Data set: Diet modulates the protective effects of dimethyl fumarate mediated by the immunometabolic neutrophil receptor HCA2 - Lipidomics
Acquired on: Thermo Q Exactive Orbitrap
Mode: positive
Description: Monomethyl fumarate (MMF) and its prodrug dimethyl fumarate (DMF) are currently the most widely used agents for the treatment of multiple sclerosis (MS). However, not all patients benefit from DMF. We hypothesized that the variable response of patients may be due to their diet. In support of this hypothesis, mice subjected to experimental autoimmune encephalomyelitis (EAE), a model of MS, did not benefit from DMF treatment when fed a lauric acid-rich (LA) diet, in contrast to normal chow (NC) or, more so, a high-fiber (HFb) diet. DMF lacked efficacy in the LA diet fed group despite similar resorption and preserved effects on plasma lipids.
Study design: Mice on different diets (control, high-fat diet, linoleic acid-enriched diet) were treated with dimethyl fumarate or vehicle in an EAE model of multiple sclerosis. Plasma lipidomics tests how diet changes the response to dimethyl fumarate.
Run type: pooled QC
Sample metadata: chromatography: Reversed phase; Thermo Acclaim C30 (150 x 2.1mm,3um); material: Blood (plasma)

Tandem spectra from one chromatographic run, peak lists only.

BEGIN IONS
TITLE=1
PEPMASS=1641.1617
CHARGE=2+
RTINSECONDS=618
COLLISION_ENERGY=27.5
673.519 100
623.502 73
797.512 64
674.522 59
806.570 54
856.584 51
747.497 43
624.506 41
798.515 38
857.587 38
807.574 38
748.499 22
651.539 14
601.521 7
675.526 6
602.528 5
649.518 4
652.542 4
END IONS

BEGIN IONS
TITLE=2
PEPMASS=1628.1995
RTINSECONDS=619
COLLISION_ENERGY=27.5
184.074 100
673.517 12
797.509 6
146.982 6
611.507 4
794.606 4
856.584 3
125.000 3
674.528 3
198.090 3
623.507 3
649.519 2
END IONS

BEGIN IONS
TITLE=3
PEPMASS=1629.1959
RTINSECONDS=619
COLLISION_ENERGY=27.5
184.074 100
673.518 14
146.982 7
674.520 5
797.514 5
623.504 5
185.078 4
198.089 4
649.519 3
856.584 3
798.514 3
124.999 2
611.505 2
651.532 2
END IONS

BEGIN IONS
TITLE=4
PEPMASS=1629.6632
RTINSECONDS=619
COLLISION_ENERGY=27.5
184.074 100
673.517 11
146.982 7
185.077 5
674.522 5
623.501 5
124.999 3
797.511 3
198.089 2
649.515 2
624.508 2
END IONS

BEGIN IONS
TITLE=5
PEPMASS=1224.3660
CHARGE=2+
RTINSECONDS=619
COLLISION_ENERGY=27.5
673.519 100
674.521 70
623.502 58
797.508 53
856.583 40
857.590 36
798.519 36
624.510 34
747.499 26
806.573 26
807.575 24
573.486 20
697.484 20
651.537 16
756.557 15
675.523 15
1130.939 11
799.513 10
END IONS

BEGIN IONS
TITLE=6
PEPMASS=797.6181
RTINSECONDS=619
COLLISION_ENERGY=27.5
184.074 100
185.078 19
186.079 8
86.097 4
146.982 3
91.954 2
END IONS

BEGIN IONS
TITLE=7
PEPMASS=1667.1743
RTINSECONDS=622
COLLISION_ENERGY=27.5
673.519 100
184.074 66
674.522 59
649.517 57
146.982 45
797.512 39
650.523 25
856.592 20
798.518 18
857.592 17
773.518 17
832.588 13
623.502 13
198.089 12
675.526 11
833.607 8
651.538 8
774.521 7
END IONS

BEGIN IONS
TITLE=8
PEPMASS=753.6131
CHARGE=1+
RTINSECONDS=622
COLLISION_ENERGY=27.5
184.074 100
570.524 25
86.097 10
694.516 7
146.982 7
END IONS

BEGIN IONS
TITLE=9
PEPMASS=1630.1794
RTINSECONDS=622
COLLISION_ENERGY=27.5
184.074 100
673.517 19
146.982 11
674.522 10
797.514 9
798.521 6
185.077 5
198.089 5
649.521 4
675.530 3
857.596 3
623.505 3
125.000 3
624.505 3
650.520 3
1225.358 2
550.328 2
799.532 2
END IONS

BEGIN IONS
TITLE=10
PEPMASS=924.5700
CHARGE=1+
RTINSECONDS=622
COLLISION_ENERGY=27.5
673.519 100
146.982 38
797.511 28
86.097 27
856.586 14
651.532 11
91.949 8
299.768 3
169.127 3
143.129 3
555.044 2
674.506 2
497.293 2
134.983 2
132.056 2
END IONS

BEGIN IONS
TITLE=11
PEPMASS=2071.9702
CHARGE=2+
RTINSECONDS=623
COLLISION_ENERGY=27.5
673.518 100
856.585 74
797.509 70
674.522 44
857.589 40
798.513 36
623.506 17
649.530 14
806.571 12
651.528 12
3433.165 11
747.495 11
3170.293 10
783.585 10
1825.941 10
799.520 10
1364.416 9
624.514 9
END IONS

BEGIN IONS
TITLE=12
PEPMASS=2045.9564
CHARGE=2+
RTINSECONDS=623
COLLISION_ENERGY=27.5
673.518 100
856.587 82
797.510 65
857.591 31
674.520 31
756.556 23
798.515 23
832.588 21
806.574 18
697.482 17
649.523 16
773.505 12
651.539 10
3600.396 10
2543.270 10
2683.081 10
650.521 9
573.486 9
END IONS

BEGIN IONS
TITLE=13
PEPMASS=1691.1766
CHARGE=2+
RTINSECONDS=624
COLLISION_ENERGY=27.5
673.519 100
797.511 61
674.522 53
856.584 43
798.514 32
857.590 29
651.535 10
652.542 5
673.637 3
673.400 2
513.238 2
END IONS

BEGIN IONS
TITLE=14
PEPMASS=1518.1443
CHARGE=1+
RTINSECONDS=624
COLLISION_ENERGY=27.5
184.074 100
146.982 7
198.089 3
125.000 3
600.503 2
574.488 2
END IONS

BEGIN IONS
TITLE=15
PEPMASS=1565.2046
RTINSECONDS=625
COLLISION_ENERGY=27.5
184.074 100
570.522 4
146.982 4
125.000 4
834.601 3
970.123 2
694.520 2
END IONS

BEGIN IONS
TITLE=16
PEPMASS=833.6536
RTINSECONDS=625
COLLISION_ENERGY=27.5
184.074 100
650.522 9
146.982 8
86.097 7
END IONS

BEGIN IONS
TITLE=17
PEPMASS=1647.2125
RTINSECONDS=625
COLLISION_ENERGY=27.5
184.074 100
185.077 11
673.520 7
146.982 6
186.078 4
125.000 3
1423.640 3
290.840 2
224.241 2
END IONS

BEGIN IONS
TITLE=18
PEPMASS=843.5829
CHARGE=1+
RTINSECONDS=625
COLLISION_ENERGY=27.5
91.952 100
146.983 19
643.672 18
272.996 17
176.097 16
82.103 15
177.956 15
67.054 13
END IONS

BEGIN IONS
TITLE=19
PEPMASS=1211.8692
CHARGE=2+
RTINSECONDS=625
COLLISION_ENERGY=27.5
673.516 100
798.510 62
797.516 60
623.503 57
674.525 57
649.519 49
856.593 39
857.594 38
756.558 38
773.518 35
184.074 32
723.495 30
573.488 29
545.604 22
372.095 20
293.616 19
255.693 17
END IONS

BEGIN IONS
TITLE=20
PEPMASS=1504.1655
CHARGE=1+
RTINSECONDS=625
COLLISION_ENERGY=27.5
184.074 100
125.001 3
END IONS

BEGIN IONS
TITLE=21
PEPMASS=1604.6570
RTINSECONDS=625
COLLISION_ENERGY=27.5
184.074 100
146.982 25
673.518 24
599.504 10
674.526 9
573.491 6
723.504 6
198.089 6
797.512 6
782.575 6
551.510 5
577.529 4
857.585 4
698.481 4
675.533 4
697.479 3
756.549 3
574.488 3
END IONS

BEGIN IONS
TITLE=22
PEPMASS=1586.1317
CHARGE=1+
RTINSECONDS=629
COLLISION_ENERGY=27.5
184.074 100
760.592 4
125.000 3
END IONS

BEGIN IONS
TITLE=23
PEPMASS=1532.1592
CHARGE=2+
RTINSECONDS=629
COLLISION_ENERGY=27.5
782.571 100
599.502 70
723.497 60
760.590 50
783.569 44
724.496 26
600.508 25
761.589 24
577.522 22
504.346 22
1532.152 15
478.332 12
772.591 11
578.522 10
784.568 8
774.606 7
505.354 7
1521.122 6
END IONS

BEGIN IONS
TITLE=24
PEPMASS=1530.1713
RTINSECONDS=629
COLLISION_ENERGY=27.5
184.074 100
146.982 20
599.502 14
723.493 9
782.568 8
600.508 6
577.524 6
198.090 5
783.579 5
573.486 4
125.000 4
697.475 3
724.497 3
756.543 3
END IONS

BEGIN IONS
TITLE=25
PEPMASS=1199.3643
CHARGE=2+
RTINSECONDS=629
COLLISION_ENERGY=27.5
599.503 100
673.521 98
782.570 89
723.496 62
797.517 46
783.574 45
674.523 35
856.587 35
577.523 31
724.510 26
857.591 23
600.503 21
798.512 16
1803.954 14
1426.227 14
622.816 10
403.776 10
239.771 9
END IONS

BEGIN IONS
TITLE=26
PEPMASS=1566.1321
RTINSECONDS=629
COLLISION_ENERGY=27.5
184.074 100
146.982 52
599.502 42
723.498 22
623.506 19
782.571 16
747.504 14
806.575 13
577.528 13
673.521 11
918.947 11
573.495 9
537.847 9
325.918 8
198.089 8
265.447 8
501.144 7
221.501 7
END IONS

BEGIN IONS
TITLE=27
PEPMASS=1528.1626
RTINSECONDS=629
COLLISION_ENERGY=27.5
184.074 100
146.982 7
599.500 5
782.561 3
570.524 3
723.493 3
600.504 3
198.091 3
125.000 3
577.516 3
753.585 2
228.487 2
1312.229 2
436.921 2
137.226 2
134.970 2
END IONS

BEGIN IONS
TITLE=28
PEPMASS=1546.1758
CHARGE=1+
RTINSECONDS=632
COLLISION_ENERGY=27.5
184.074 100
786.604 3
760.587 3
125.000 2
END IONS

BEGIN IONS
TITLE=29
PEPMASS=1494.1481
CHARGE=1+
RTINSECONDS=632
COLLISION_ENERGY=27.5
184.074 100
185.077 6
125.000 3
END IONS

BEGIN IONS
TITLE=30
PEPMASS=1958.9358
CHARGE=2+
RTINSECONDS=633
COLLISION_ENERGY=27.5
782.571 100
723.499 62
599.502 60
783.574 40
673.521 27
856.579 23
600.507 23
577.522 20
797.520 16
724.503 14
2678.781 10
2727.969 9
2866.447 8
1542.168 8
722.169 7
401.344 5
END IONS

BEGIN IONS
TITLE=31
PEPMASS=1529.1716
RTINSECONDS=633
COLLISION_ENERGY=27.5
184.074 100
146.982 6
723.495 6
185.077 6
599.502 5
125.000 4
847.190 3
217.247 3
403.788 3
114.519 3
137.160 3
END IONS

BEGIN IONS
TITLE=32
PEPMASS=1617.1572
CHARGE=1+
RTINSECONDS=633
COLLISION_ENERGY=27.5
673.521 100
146.982 74
782.572 59
674.522 54
599.502 49
1017.661 49
1563.034 47
1359.417 42
723.500 41
548.562 36
811.610 34
440.862 31
227.002 28
303.602 26
184.072 25
118.035 25
231.873 24
138.357 22
END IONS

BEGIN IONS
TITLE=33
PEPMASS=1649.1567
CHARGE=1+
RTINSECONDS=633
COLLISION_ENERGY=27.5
184.074 100
125.000 5
1014.227 4
887.130 4
486.104 4
610.051 4
422.209 4
439.118 4
306.244 3
182.700 3
146.348 2
119.342 2
END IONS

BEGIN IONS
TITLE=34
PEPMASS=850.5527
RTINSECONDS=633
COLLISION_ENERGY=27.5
146.982 100
91.951 84
599.504 68
184.074 65
86.097 35
723.493 31
577.518 27
782.564 23
694.253 11
432.304 11
185.078 11
799.723 11
142.162 9
END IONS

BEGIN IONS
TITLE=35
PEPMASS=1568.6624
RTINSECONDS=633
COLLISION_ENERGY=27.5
184.074 100
146.982 25
599.501 24
723.496 16
625.516 15
782.567 12
808.590 11
577.520 9
749.518 9
603.538 6
198.089 5
724.505 5
673.520 4
600.507 4
1544.167 3
963.813 3
125.000 2
185.076 2
END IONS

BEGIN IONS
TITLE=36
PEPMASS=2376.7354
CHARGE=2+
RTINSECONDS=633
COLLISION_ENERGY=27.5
782.573 100
723.498 61
599.500 49
673.521 44
2989.160 41
1075.173 35
434.905 28
582.760 27
436.911 26
329.676 22
END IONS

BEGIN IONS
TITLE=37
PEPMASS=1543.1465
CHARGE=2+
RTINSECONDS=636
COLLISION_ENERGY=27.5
782.569 100
599.502 77
783.572 69
723.495 66
600.505 43
724.499 41
577.520 23
578.524 13
1543.144 4
467.254 4
784.574 3
END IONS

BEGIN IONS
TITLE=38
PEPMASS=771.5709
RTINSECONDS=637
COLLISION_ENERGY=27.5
184.074 100
185.077 15
91.948 4
91.955 4
86.097 3
END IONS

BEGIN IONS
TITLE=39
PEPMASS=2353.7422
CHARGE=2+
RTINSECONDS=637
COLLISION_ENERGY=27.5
782.569 100
599.507 62
783.573 57
723.490 54
600.503 31
724.501 29
808.586 26
4197.882 21
3067.594 21
3235.852 19
673.514 18
625.523 18
577.522 17
797.513 16
737.656 15
1228.002 15
921.563 15
1397.614 14
END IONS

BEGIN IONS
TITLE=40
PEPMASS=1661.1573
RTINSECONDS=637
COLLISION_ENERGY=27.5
184.074 100
911.296 14
518.539 10
494.405 10
280.022 10
271.678 10
246.327 10
238.143 9
364.058 9
174.448 8
250.916 8
204.725 7
197.268 7
164.589 7
137.848 6
END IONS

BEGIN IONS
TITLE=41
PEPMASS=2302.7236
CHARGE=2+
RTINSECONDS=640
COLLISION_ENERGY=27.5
782.569 100
723.496 52
599.503 46
783.572 28
577.521 12
724.499 11
1542.146 11
600.506 10
1543.152 6
774.605 4
578.526 2
784.576 2
END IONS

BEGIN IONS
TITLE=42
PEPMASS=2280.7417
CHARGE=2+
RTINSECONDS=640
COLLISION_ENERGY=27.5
760.588 100
1520.173 27
761.589 26
1521.180 19
782.574 5
774.601 5
723.495 3
496.339 3
665.766 2
577.522 2
783.583 2
703.582 2
END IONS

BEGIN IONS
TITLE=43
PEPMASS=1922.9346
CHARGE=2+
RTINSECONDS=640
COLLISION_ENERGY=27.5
782.569 100
599.503 59
723.495 54
783.572 29
724.499 17
600.506 15
577.521 15
1542.154 7
1543.156 5
784.571 4
578.525 4
774.605 3
467.255 2
END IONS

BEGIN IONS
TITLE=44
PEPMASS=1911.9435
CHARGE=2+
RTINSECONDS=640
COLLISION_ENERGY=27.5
782.570 100
723.495 48
599.503 43
760.589 42
783.573 32
600.506 16
724.502 14
577.524 12
761.588 11
1542.155 10
784.576 7
1543.142 6
1520.160 6
774.607 6
504.348 4
1521.178 4
578.528 4
420.460 2
END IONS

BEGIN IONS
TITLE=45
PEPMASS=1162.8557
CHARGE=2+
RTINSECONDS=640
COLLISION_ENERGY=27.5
782.569 100
599.503 100
723.496 74
577.521 33
783.572 32
600.505 31
724.500 23
578.521 9
467.257 5
198.089 4
988.181 2
1303.347 2
1575.709 2
END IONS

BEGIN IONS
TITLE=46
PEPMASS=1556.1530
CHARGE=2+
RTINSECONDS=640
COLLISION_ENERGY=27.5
782.569 100
599.503 70
723.496 68
783.572 47
808.583 32
625.518 29
600.506 29
724.500 25
749.511 24
577.519 20
809.595 12
626.519 11
603.540 7
750.517 7
578.523 6
784.579 5
467.256 5
782.421 4
END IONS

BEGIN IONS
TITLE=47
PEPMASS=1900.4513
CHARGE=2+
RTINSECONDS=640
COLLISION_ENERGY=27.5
760.586 100
1520.162 22
761.590 13
1521.174 10
1848.521 8
866.743 7
800.938 7
774.612 7
2390.339 7
1770.507 7
507.844 6
516.227 5
388.779 5
304.672 4
306.397 4
END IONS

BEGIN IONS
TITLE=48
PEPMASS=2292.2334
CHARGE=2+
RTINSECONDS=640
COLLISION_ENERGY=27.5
782.570 100
783.571 50
723.495 50
599.503 43
760.584 36
1543.166 19
1542.177 19
600.502 18
761.596 16
724.500 14
577.523 10
774.608 10
1520.164 10
1521.171 8
1544.163 8
784.573 8
3201.310 6
732.688 5
END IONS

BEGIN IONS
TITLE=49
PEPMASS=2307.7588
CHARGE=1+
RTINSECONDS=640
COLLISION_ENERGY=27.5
184.074 100
185.077 7
760.591 5
782.570 4
599.507 3
600.508 3
761.591 3
198.089 3
723.502 3
783.574 2
786.601 2
END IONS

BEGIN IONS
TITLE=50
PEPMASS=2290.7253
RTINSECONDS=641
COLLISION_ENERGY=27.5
184.074 100
782.570 54
723.497 42
599.501 40
760.590 16
600.508 16
783.570 15
724.505 15
577.524 14
198.089 9
578.516 8
231.520 7
336.856 6
169.060 5
159.239 5
END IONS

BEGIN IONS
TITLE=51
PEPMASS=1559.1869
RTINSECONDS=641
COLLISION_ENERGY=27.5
184.074 100
146.982 9
185.078 6
198.090 5
504.343 4
599.504 3
125.000 3
577.522 3
808.582 3
636.698 3
959.442 3
625.530 2
281.326 2
END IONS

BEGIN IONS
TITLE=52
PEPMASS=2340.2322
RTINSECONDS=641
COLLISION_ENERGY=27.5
599.504 100
782.571 97
723.496 57
184.074 49
600.508 34
577.524 32
649.522 25
783.575 24
198.089 23
724.498 23
578.527 19
808.580 17
784.576 16
625.519 14
749.516 13
1320.345 12
855.659 11
797.534 11
END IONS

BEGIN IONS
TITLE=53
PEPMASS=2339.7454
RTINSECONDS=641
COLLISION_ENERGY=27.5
782.571 100
599.504 84
184.074 72
723.495 61
783.575 36
198.089 29
625.520 25
577.525 22
724.501 20
600.507 19
808.589 19
578.525 16
1580.618 14
649.528 14
835.180 13
897.845 13
588.065 13
277.061 11
END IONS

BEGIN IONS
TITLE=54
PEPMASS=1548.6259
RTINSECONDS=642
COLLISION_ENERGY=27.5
184.074 100
185.077 12
125.000 3
186.078 2
END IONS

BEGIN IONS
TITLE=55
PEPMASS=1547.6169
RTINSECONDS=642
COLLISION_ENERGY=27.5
184.074 100
185.077 7
125.000 3
END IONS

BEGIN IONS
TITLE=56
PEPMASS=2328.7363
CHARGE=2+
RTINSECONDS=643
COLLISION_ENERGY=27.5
782.569 100
599.502 51
723.495 51
783.573 34
808.584 28
724.501 16
600.506 15
625.518 15
749.513 14
577.521 13
832.588 12
1542.148 9
649.519 8
809.592 7
773.510 7
833.590 7
1543.155 6
784.576 5
END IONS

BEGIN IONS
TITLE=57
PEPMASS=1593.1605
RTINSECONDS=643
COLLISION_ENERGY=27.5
649.519 100
146.982 92
599.502 71
650.522 65
773.512 41
600.506 39
723.496 39
782.571 37
184.074 30
832.587 28
774.517 27
577.521 23
783.575 23
724.501 20
833.589 20
198.090 16
578.528 14
627.539 10
END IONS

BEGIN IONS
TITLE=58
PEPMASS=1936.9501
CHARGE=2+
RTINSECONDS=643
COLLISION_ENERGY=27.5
782.569 100
599.502 61
723.495 58
783.572 51
724.499 28
600.505 27
577.519 18
808.588 16
784.576 15
625.522 13
760.593 12
809.584 11
749.515 9
725.506 8
626.526 7
832.588 6
773.517 6
601.518 6
END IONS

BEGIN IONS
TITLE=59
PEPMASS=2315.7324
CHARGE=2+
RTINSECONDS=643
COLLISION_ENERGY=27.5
782.570 100
723.497 54
599.502 38
783.576 26
808.593 21
600.509 13
625.520 12
577.523 10
724.504 10
749.512 8
1542.163 7
809.585 7
1543.139 7
1569.168 6
760.605 6
597.255 6
1107.906 5
518.022 5
END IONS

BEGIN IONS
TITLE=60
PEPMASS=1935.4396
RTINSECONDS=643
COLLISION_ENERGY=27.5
782.569 100
599.502 98
723.498 80
146.982 76
184.074 57
577.524 45
600.505 31
783.567 24
808.591 23
625.518 22
749.509 20
198.089 18
603.537 16
724.502 16
507.511 12
244.519 7
159.856 7
END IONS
